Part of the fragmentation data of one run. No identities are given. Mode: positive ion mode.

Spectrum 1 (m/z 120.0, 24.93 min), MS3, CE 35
Intense (>40%): 93.7

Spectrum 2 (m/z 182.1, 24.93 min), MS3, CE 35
Intense (>40%): 165.0
Moderate (10-40%): 136.0

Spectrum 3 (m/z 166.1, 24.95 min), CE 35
Intense (>40%): 120.0
Faint (<10%): 148.9

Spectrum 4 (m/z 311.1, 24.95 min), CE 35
Intense (>40%): 293.1

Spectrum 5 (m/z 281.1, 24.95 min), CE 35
Intense (>40%): 120.0
Moderate (10-40%): 182.1 263.1
Faint (<10%): 271.8 264.1 235.1

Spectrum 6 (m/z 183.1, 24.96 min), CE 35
Intense (>40%): 164.9 146.9
Faint (<10%): 128.9 141.8

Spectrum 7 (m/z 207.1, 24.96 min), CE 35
Intense (>40%): 151.0 189.0 145.1 178.8
Moderate (10-40%): 132.9 170.7 117.0 161.2
Faint (<10%): 115.9 140.6 146.8 88.9

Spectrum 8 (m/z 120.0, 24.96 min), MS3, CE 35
Intense (>40%): 93.1 102.9
Moderate (10-40%): 90.7

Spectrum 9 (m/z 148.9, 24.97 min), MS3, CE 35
Intense (>40%): 131.0

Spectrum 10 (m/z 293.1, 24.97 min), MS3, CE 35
Intense (>40%): 247.1
Moderate (10-40%): 275.0 182.0

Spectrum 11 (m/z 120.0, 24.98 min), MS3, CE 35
Intense (>40%): 93.0

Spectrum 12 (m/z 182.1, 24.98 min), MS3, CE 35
Intense (>40%): 165.0
Moderate (10-40%): 136.0

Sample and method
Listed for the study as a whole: food metagenome, blank sample
Acquired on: LTQ-FT (Thermo Fisher Scientific)
Sample: food: Pork hum; organism: food metagenome
Data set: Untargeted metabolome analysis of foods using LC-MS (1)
